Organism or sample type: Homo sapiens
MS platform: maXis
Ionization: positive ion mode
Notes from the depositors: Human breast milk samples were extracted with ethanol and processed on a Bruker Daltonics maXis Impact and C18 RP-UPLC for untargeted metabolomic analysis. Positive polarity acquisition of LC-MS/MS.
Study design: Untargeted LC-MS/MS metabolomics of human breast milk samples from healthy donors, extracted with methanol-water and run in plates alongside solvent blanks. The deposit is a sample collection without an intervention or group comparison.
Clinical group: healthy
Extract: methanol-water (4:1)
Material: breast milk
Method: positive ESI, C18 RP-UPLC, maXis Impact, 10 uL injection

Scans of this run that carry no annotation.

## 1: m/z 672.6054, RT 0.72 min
97.0278 6
183.0415 6
184.0748 6
191.0389 50
193.0506 7
200.0453 12
201.0382 5
209.0473 5
228.0229 7
261.0370 12
263.0605 42
272.0624 25
279.0303 11
281.0240 8
281.0696 23
297.0366 6
299.0288 6
312.9604 6
323.0782 10
325.3415 8
332.0838 9
334.0647 6
336.9695 6
341.9665 5
346.0667 7
353.0891 56
362.0956 100
363.1054 5
365.1031 6
381.0611 6
393.0613 7
397.0664 6
428.4887 5
540.0018 8
595.9150 5
622.0271 14

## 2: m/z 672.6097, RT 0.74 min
146.0208 5
159.9925 5
161.0246 6
168.0285 6
182.0326 13
191.0381 31
200.0415 7
209.0490 5
221.0492 6
251.0570 10
263.0602 7
272.0627 19
279.0330 15
281.0688 25
284.9203 5
306.9716 4
311.0052 5
321.0487 6
323.0714 4
330.0201 4
344.0814 10
345.0939 4
348.9963 4
349.1526 6
353.0927 29
354.0973 5
362.0961 100
363.0978 9
364.1107 5
365.1039 7
373.0000 5
407.0029 4
443.0605 5
483.0956 9
552.1241 5
622.0358 4

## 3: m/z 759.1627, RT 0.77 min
138.0517 6
261.0292 30
261.0594 5
261.1035 6
279.0402 39
280.0369 7
291.0331 5
297.0555 7
317.9998 7
321.0486 64
322.0613 8
329.0269 6
337.2673 6
339.1365 7
348.0115 9
359.9966 7
365.1046 15
391.0455 7
393.0771 6
401.0371 7
405.4745 6
417.0481 42
418.0581 7
419.0387 8
435.0540 47
437.0595 11
443.0925 6
483.1057 100
484.1018 12
497.0670 5
587.1381 6
591.5802 5
603.1524 31
603.2335 5
604.1463 20
723.2082 5

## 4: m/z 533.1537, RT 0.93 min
119.0207 9
127.0378 11
170.9938 7
177.0003 6
182.0379 23
183.0379 10
183.0783 6
191.0367 51
195.0172 8
199.9315 5
203.0223 6
226.0117 6
239.9668 6
245.9489 8
261.0236 16
263.0593 32
266.0324 8
268.9931 9
272.0669 54
279.0403 7
280.9507 7
281.0668 22
282.0647 7
321.0462 19
332.0783 7
333.0467 6
338.9599 6
344.0834 29
353.0919 46
354.1175 7
362.0970 100
367.1073 8
370.0091 5
394.8987 6
464.1136 8
487.5552 7

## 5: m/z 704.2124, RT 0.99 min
145.0480 1
163.0583 3
174.0649 1
191.0405 2
261.0317 2
263.0582 1
272.0646 1
279.0355 2
281.0680 1
321.0464 1
325.1120 2
348.0144 1
353.0874 4
360.1455 1
362.0950 12
363.0989 3
365.1049 100
366.1086 11
417.0023 1
539.4196 1
583.8920 1
644.0134 2

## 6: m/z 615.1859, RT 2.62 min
124.0851 2
219.0135 2
235.0952 3
239.0440 3
279.0812 2
301.0728 17
302.0480 3
302.0900 2
323.0437 2
333.3755 2
337.1031 100
338.1079 22
374.4405 3
391.9301 3
449.1634 3
481.0176 2
485.0420 3
490.9357 2
497.9706 2
503.5791 3
544.4832 2

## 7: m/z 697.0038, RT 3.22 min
86.0937 20
102.0568 21
129.1019 19
147.0744 26
173.1283 56
175.0714 36
189.0845 18
199.0724 28
201.1213 20
217.0804 31
226.0823 18
259.0912 17
310.1798 74
311.1801 37
312.1580 16
328.1178 16
358.6878 18
373.1374 15
387.1906 26
395.1964 16
406.2237 18
415.1451 16
421.2214 16
433.1576 15
439.2187 33
449.7411 26
458.7429 16
500.2879 41
501.2831 16
540.2650 59
601.3410 15
629.3226 100
630.3313 31
653.3576 27
688.3598 35
689.3644 18

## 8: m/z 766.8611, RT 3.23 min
104.0534 12
175.1208 24
183.1494 84
184.1507 15
199.0696 27
211.1426 42
255.1111 11
304.1099 11
305.1797 15
331.1741 12
334.6916 22
339.6871 54
340.1882 20
348.6903 18
398.2485 34
404.2069 26
404.7119 16
447.7294 12
477.2336 11
482.2303 11
484.2974 26
512.2931 100
513.2914 42
555.7624 11
556.2630 12
575.9271 22
576.2501 20
576.5963 16
591.2665 14
678.3611 11
693.8037 26
694.2973 12
696.3829 23
697.3784 13
758.3155 20
758.8126 12

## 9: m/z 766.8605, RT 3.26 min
102.0527 16
167.0830 19
175.1195 15
181.0586 16
183.1484 83
184.1526 19
185.0873 18
199.0720 12
211.1441 45
212.1455 14
217.0823 27
225.1677 20
227.1050 15
286.1026 24
326.6893 16
331.6796 13
339.6920 25
340.1813 20
398.2480 36
404.2102 26
405.2069 20
439.2131 18
447.7249 19
484.2978 14
485.1973 14
491.2439 22
512.2927 100
513.3007 43
575.9291 20
576.2595 17
591.2702 13
668.3885 13
678.3663 17
693.7947 29
694.2955 16
696.3751 19

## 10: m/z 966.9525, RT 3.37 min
133.0581 21
183.1513 20
203.0998 27
213.0859 75
215.1402 18
217.0847 19
231.0980 99
243.1335 35
298.1801 26
308.1548 26
310.1750 42
312.1573 23
313.1551 22
326.1743 66
327.1706 19
328.1497 24
330.1648 19
344.1821 36
413.1991 31
439.2155 21
473.2200 40
524.2335 33
540.2639 89
541.2711 22
542.2513 47
560.2610 36
561.2652 30
613.2933 20
655.3285 31
673.3329 29
740.3673 22
740.4013 19
785.3510 18
869.4284 29
957.4399 20
966.9548 100

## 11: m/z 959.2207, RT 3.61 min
183.1495 20
189.0936 6
211.1450 18
286.1747 100
287.1772 11
288.1764 4
314.2026 6
337.1029 5
365.1110 4
385.2422 10
391.4059 4
407.2173 4
484.3019 4
505.7722 4
573.0276 5
640.1613 5
742.4609 4
758.8072 5
764.9833 4
788.1072 5
803.6168 6
807.3328 8
808.3465 5
827.1460 5
831.4514 5
839.1773 4
843.4008 5
858.4012 5
858.4772 5
858.8961 5
859.1525 5
863.1658 6
912.4435 4

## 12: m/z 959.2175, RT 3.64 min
84.0452 2
102.0549 3
143.1128 2
171.1117 3
183.1478 22
184.1532 6
189.1223 7
211.1443 20
212.1466 4
213.1134 2
213.1530 3
217.0896 2
270.1471 2
271.1720 2
286.1769 100
287.1794 16
288.1841 4
337.1103 2
385.2424 7
386.2399 2
729.3611 2
787.8672 3
819.9133 2
825.6086 2
826.3740 2
830.6265 6
830.8936 2
831.1183 2
845.7125 2
858.3909 7
858.9035 3

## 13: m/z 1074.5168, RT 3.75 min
183.1479 24
184.1449 3
189.1233 3
211.1434 28
212.1465 6
233.1063 3
284.1609 4
286.1768 100
287.1784 14
288.1851 5
355.1867 3
385.2518 6
535.2591 3
642.5331 4
667.2899 3
736.3376 3
744.9890 3
769.0063 3
775.6461 5
812.3588 3
813.3630 5
845.3722 4
845.7624 4
902.4174 6
902.7491 3
903.0651 3
904.3571 3
910.0776 3
932.4053 4
939.7676 4
940.8027 3
979.1251 6
979.7977 3
980.1214 4
1068.1244 3

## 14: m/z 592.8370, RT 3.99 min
86.0944 13
115.0847 20
120.0800 11
129.1067 21
157.0949 17
171.1123 21
181.0933 12
182.1004 10
185.0916 12
197.1028 22
197.1261 15
198.1285 14
199.1061 14
214.1506 15
216.1325 11
217.1317 31
224.1013 12
226.1194 100
244.1642 52
268.1282 43
268.1809 11
271.9976 11
294.1764 15
296.1687 12
328.1695 19
339.2005 36
357.2405 10
416.2393 13
444.2409 20
454.2245 17
484.7920 24
527.3260 10
541.3300 11
544.7885 16
574.8330 14
582.3659 37

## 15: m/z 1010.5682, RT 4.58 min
143.1178 37
169.1325 64
183.1494 30
197.1270 42
205.1156 55
211.1438 40
230.1120 27
252.1107 23
268.1643 32
280.1659 65
282.1796 35
298.1736 45
325.1870 100
326.1896 23
396.2214 72
415.2520 20
426.2354 67
448.2292 41
509.3091 55
566.3343 21
572.3299 59
572.8329 46
573.3371 23
598.3270 24
622.3922 29
658.3741 20
679.4169 21
691.3560 26
729.4084 44
740.3759 24
792.4988 29
854.4117 23
862.4675 52
863.4775 24
933.5115 20
939.5410 22

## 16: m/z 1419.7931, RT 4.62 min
183.1493 84
185.1642 73
186.1642 14
211.1439 40
213.1583 100
214.1580 12
226.1178 32
252.1135 19
280.1714 12
310.2107 87
311.2150 36
354.1725 47
395.3067 27
396.2994 14
415.2498 13
423.2963 55
436.2525 20
448.2333 17
453.2435 60
454.2494 15
530.2918 14
552.3169 31
578.2852 13
862.4873 30
863.4863 12
894.5271 16
974.5899 17
1143.6506 13
1361.7570 30
1366.7551 15
1414.5764 21
1414.7953 30
1415.0565 44
1415.5414 40
1415.8147 19
1419.8047 51

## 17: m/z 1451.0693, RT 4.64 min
164.1085 25
200.1276 13
211.1423 9
263.1724 9
277.1895 88
278.1890 12
291.1699 12
295.1943 8
305.1851 100
306.1889 24
325.1883 10
341.2035 15
354.1794 12
397.2174 9
402.2477 9
501.3075 9
515.3282 59
516.3288 25
531.3054 11
682.3644 11
692.0453 8
862.4707 11
864.4653 9
933.5604 8
1145.6564 8
1264.6848 9
1425.5365 12
1437.0458 32
1437.3077 46
1437.5463 38
1437.8313 37
1438.0570 39
1438.3329 14
1438.5830 15
1438.8435 10
1441.5524 8

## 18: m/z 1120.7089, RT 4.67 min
120.0798 17
136.0769 18
169.0973 34
183.1488 67
198.1234 32
211.1446 63
217.1327 26
226.1182 100
227.1193 16
245.1278 31
261.1239 16
268.1637 67
282.1853 29
318.1454 24
324.2270 21
340.1640 45
344.1951 26
367.2328 39
410.2388 64
411.2381 26
425.2487 18
437.2179 17
453.2444 22
454.2444 18
465.2141 28
473.2398 54
566.3320 33
572.3162 15
578.3010 30
675.3426 20
776.4616 22
889.5549 17
890.5458 15
925.4987 21
1037.5388 22
1038.0466 24

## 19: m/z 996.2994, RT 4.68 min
129.1030 15
136.0777 14
169.0946 24
183.1483 41
198.1240 18
211.1439 50
217.1318 22
226.1174 100
227.1170 19
233.1337 17
245.1293 40
261.1201 17
267.1056 15
268.1645 20
282.1789 17
318.1415 16
340.1636 49
340.1962 15
344.1993 22
367.2313 46
410.2369 49
411.2288 21
436.2538 19
465.2125 24
473.2376 23
480.3236 21
550.3068 17
578.2964 20
776.4647 20
795.4274 17
816.3904 23
917.4805 17
924.9908 14
925.4942 29
954.2230 15
960.5338 18

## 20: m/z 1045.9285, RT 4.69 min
169.0962 21
169.1308 24
198.1237 32
211.1451 34
226.1192 100
227.1062 15
268.1666 44
282.1790 18
299.2045 16
318.1885 24
323.1738 16
340.1620 20
341.1732 15
354.1774 18
367.2357 35
410.2405 23
453.2482 25
473.2323 17
481.3223 15
566.3241 33
578.3207 19
584.3130 32
609.2986 15
640.3255 17
677.3835 15
739.4037 20
753.3903 19
776.4695 18
780.4388 16
883.5064 26
884.5161 15
889.5361 16
890.5438 15
924.4418 17
942.4913 18
1037.5679 18

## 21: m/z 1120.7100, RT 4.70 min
115.0851 21
169.0976 38
183.1481 32
198.1249 21
211.1438 83
226.1181 100
227.1169 22
268.1666 65
282.1775 30
318.1445 37
339.2354 26
340.1630 55
344.1969 28
367.2351 30
410.2390 49
411.2389 30
425.2495 20
436.2578 26
437.2152 38
453.2461 20
465.2132 25
473.2420 62
474.2470 19
480.3169 27
523.3259 22
566.3274 48
578.2943 37
636.3080 29
677.3936 25
683.3755 30
776.4646 27
889.5607 20
975.5506 24
1037.5682 23
1038.0425 40
1038.5411 37

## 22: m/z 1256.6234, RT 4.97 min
115.0878 22
183.1482 44
198.1237 14
211.1416 33
226.1181 100
226.1524 11
227.1155 13
245.1280 13
260.1062 12
282.1827 20
318.1422 18
323.1704 38
327.1658 13
339.2050 12
340.1575 13
354.1746 15
356.1977 12
367.2365 26
382.2450 11
410.2362 38
436.2549 41
437.2386 15
448.2298 12
453.2457 19
470.2513 16
473.2363 21
480.3270 11
511.2907 25
566.3253 16
598.3065 24
624.3669 12
697.3645 12
729.4103 12
862.4958 11
1059.6276 16
1143.6281 16

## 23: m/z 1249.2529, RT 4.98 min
101.0683 23
129.1020 25
183.1462 56
204.0904 21
211.1440 51
226.1178 100
227.1238 21
260.1086 18
268.1643 19
323.1759 39
327.1650 24
342.1796 19
366.1419 21
408.2646 19
419.2297 19
436.2557 49
437.2539 17
438.2352 60
440.2495 17
453.2519 21
470.2410 25
471.2474 17
494.2653 19
511.2830 37
512.2930 17
532.3058 20
533.3123 23
598.3000 29
599.3018 21
624.3802 30
862.4707 22
905.4872 20
938.0175 18
1059.6240 22
1060.6035 20
1143.6565 18

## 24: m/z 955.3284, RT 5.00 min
101.0705 13
110.0712 10
115.0844 11
136.0744 15
169.1325 16
183.1480 46
198.1249 23
211.1427 42
217.1341 17
226.1193 100
226.1514 18
227.1197 14
245.1280 17
261.1267 12
280.1644 10
318.1410 12
323.1711 30
324.2266 10
327.1692 11
340.1627 13
354.1760 21
367.2351 10
410.2392 17
436.2568 20
453.2476 16
465.2137 10
470.2415 12
511.2857 18
566.3264 11
578.3044 10
624.3694 28
697.3699 10
698.3560 12
716.3546 15
721.4210 11
862.4752 11

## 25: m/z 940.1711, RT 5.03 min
110.0719 12
115.0832 12
129.1021 18
183.1481 46
197.1279 12
198.1223 33
211.1427 47
212.1452 12
217.1345 13
226.1181 100
226.1532 18
243.1418 11
245.1288 15
280.1666 11
282.1803 11
309.1576 11
323.1709 27
327.1677 13
339.1978 12
354.1783 20
396.2284 12
436.2529 14
453.2478 13
470.2375 12
487.2784 11
507.2255 13
509.3111 12
511.2861 18
552.3138 13
598.3043 15
624.3690 29
625.3658 14
640.3751 13
697.3730 11
753.4398 13
862.4821 13

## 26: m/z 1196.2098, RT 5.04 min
110.0740 14
115.0837 11
169.1333 14
183.1472 42
197.1281 15
198.1225 22
200.1371 13
211.1420 47
226.1178 100
226.1523 14
228.1344 18
245.1295 22
257.1224 14
268.1604 12
323.1702 15
327.1664 32
356.1918 14
367.2349 14
408.2570 11
436.2544 43
437.2617 11
440.2483 11
466.2448 10
470.2366 15
511.2864 20
566.3320 11
598.2963 20
624.3684 17
625.3738 14
687.3856 14
905.4871 12
946.5334 15
1059.6151 14
1060.6106 13
1143.6504 12
1144.6573 12

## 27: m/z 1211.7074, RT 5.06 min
136.0735 17
183.1487 32
198.1251 26
211.1408 45
217.1348 23
226.1187 100
226.1538 14
227.1200 21
233.1262 15
245.1308 19
257.1236 17
268.1696 23
294.1788 14
323.1699 37
325.1832 14
327.1692 16
339.2011 20
340.1724 15
354.1747 15
367.2368 19
408.2728 16
410.2363 32
422.2433 14
436.2545 60
437.2559 14
453.2484 19
470.2468 15
480.3130 19
511.2912 17
566.3259 17
598.3062 28
677.3994 18
776.4580 19
889.5242 17
1059.6267 15
1143.6356 17

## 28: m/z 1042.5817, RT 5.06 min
110.0686 16
136.0728 13
169.0958 11
183.1489 45
197.1308 10
198.1254 27
211.1428 32
217.1348 12
226.1194 100
226.1558 15
227.1228 14
233.1303 14
245.1294 16
257.1209 12
260.1130 16
268.1626 16
280.1701 13
309.1548 13
323.1747 18
327.1664 16
339.2048 16
354.1768 18
408.2617 11
436.2524 20
452.2866 14
453.2449 21
456.2809 10
465.2088 10
473.2334 12
507.2202 18
511.2898 11
550.3361 10
578.3007 13
598.3123 15
663.4059 11
862.4848 10

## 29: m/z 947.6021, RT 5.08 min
110.0720 9
115.0839 12
120.0791 10
136.0750 13
169.0956 12
169.1316 15
181.0947 9
183.1492 51
197.1259 10
198.1236 25
211.1427 33
212.1451 12
217.1335 17
226.1175 100
226.1524 16
227.1141 13
233.1266 10
245.1269 10
268.1669 15
318.1445 9
323.1707 20
325.1890 11
327.1686 12
339.2049 15
340.1601 15
354.1745 16
367.2340 11
410.2427 12
422.2348 10
436.2517 14
448.2283 11
453.2406 20
470.2444 10
507.2220 14
511.2853 9
624.3660 12

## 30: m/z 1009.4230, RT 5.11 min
86.0957 13
110.0718 12
115.0846 11
129.1035 9
136.0768 13
183.1501 40
197.1280 12
198.1219 15
211.1440 42
212.1454 10
226.1182 100
227.1181 12
245.1272 17
260.1057 10
268.1612 11
309.1539 10
318.1434 8
323.1731 21
324.2246 8
327.1645 10
339.2025 13
340.1599 9
341.1832 21
342.1844 12
354.1770 12
410.2397 10
436.2572 22
440.2521 11
452.2911 8
453.2446 8
507.2249 13
511.2905 12
598.3030 14
624.3672 11
905.5012 13
946.5256 9

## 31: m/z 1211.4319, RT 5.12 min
101.0738 12
120.0829 12
129.1015 26
146.0886 11
169.1298 18
183.1491 24
198.1208 12
211.1409 31
226.1182 100
226.1578 14
227.1194 13
252.1090 14
261.1231 16
268.1637 23
282.1787 16
309.1571 15
323.1719 22
340.1570 13
354.1782 30
367.2325 16
381.2523 13
410.2422 20
422.2403 12
425.2472 11
436.2536 29
466.2319 12
470.2354 17
480.3227 18
487.2689 18
493.8061 12
511.2977 22
624.3684 22
816.4065 11
847.5068 11
946.5326 15
1059.6033 13

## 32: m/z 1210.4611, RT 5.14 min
115.0895 30
136.0759 12
183.1501 24
198.1236 21
199.1237 13
211.1430 39
226.1163 100
245.1238 12
261.1274 14
286.1396 20
295.1770 11
297.1500 13
322.1804 12
323.1661 22
339.2068 14
365.2119 11
367.2323 11
405.2313 11
410.2420 18
436.2557 41
440.2547 12
453.2421 31
453.2900 12
470.2465 14
470.2680 16
474.2583 11
487.2849 12
493.2823 18
535.3167 12
566.3363 16
578.2948 15
598.3079 14
624.3824 28
946.5249 13
1059.6254 15
1143.6488 29

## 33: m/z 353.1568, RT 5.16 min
128.9856 5
165.0591 5
207.0302 3
210.9245 5
241.0939 3
255.0522 4
259.1214 4
318.1703 3
327.1600 3
329.1921 4
343.1165 3
353.1574 100

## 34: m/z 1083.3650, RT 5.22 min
110.0698 15
169.1345 15
183.1484 46
185.0926 14
197.1285 17
198.1239 22
211.1427 34
217.1312 12
226.1183 100
227.1202 14
268.1278 40
282.1798 12
286.1381 40
309.1570 16
323.1721 30
324.2245 12
327.1681 17
339.2006 16
354.1776 27
371.2286 15
381.2123 40
399.2263 21
426.2357 13
436.2545 34
453.2505 13
470.2412 21
507.2234 14
511.2854 35
572.8336 12
598.2936 16
624.3684 22
697.3671 17
862.4704 18
946.5164 13
947.5306 12
1060.6083 15

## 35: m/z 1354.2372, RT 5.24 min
169.0955 33
183.1458 58
211.1470 44
226.1215 61
233.1314 35
244.1665 56
261.1228 52
268.1674 44
318.1473 48
344.2021 33
367.2353 48
410.2392 53
437.2198 39
453.2520 76
465.2137 100
473.2383 48
474.2376 49
550.3000 51
565.3077 32
566.3317 82
578.2976 70
579.2947 33
584.3088 44
584.8136 46
636.2990 51
682.3583 56
683.3671 38
788.4347 35
889.5460 39
1143.6202 33
1167.6221 48
1168.6082 33
1171.6057 68
1172.6184 54
1334.6781 47
1335.6740 62

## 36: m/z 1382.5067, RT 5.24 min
169.0911 34
211.1476 29
226.1203 41
244.1699 42
268.1629 49
282.1779 26
340.1640 38
367.2327 55
410.2392 53
411.2404 24
436.2548 22
437.2155 24
453.2450 29
473.2412 30
480.3170 37
550.3049 22
566.3255 35
578.2965 57
584.3077 47
636.3009 22
682.3652 30
682.8753 23
736.3640 55
738.3646 22
776.4648 29
788.4199 33
922.0160 23
975.5539 24
1143.6273 29
1167.6132 36
1168.6052 25
1284.6860 39
1285.7178 30
1363.7236 100
1364.7295 83
1365.7410 30

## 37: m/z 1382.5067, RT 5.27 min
183.1488 39
226.1176 51
244.1665 47
268.1658 87
318.1446 28
340.1737 27
367.2333 56
410.2377 92
437.2190 26
453.2431 37
460.2167 31
473.2362 42
480.3133 35
550.3019 25
566.3309 52
578.3013 66
584.3071 50
584.8054 22
677.3983 33
682.3667 38
682.8669 25
683.3739 27
736.3615 59
737.3702 29
738.9111 24
776.4567 33
788.4443 27
961.4839 28
975.5626 23
1167.6145 40
1168.5968 27
1284.6962 50
1285.6968 48
1363.7273 100
1364.7264 90
1365.7375 50

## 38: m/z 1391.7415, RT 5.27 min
183.1511 28
211.1445 21
226.1182 100
244.1656 26
249.1573 41
268.1613 27
314.1525 30
324.2259 18
332.1656 20
349.1812 24
367.2387 22
410.2484 17
432.2223 16
452.2151 20
460.2189 51
461.2225 18
473.2422 20
480.3153 25
566.3295 19
573.3005 17
584.3114 47
584.8107 20
677.4120 21
682.3674 40
682.8756 23
736.3619 42
737.3657 16
738.9081 20
739.3981 17
1167.5912 31
1168.5980 23
1169.6166 16
1284.7168 17
1363.7217 92
1364.7316 74
1365.7374 35

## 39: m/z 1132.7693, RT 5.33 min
120.0834 15
169.0949 22
169.1343 27
183.1486 51
199.1078 15
211.1420 39
212.1488 15
226.1168 100
227.1169 17
242.1536 15
243.1437 14
245.1251 19
268.1653 14
310.2126 15
323.1662 32
339.1957 17
340.1813 15
354.1777 17
367.2329 16
381.2477 20
388.1636 15
436.2528 26
453.2451 30
465.2055 20
466.2135 14
467.2409 13
473.2541 14
480.3123 20
515.7734 19
622.3934 13
729.3981 19
776.4590 15
785.4545 14
862.4623 14
905.5036 16
927.8404 13

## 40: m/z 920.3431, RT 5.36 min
86.0976 22
110.0713 29
136.0728 18
159.0896 16
183.1483 77
197.1270 19
198.1242 29
211.1437 63
217.1336 19
226.1180 100
226.1548 21
227.1173 29
233.1283 21
243.1126 17
243.1470 17
245.1273 21
261.1259 23
309.1541 18
323.1705 36
324.1729 18
325.1959 17
327.1678 39
339.2053 26
354.1779 23
422.2420 18
436.2500 33
444.2359 24
453.2473 24
470.2362 17
507.2238 20
598.3092 17
604.8394 17
624.3748 35
663.4157 21
683.3814 20
697.3588 18
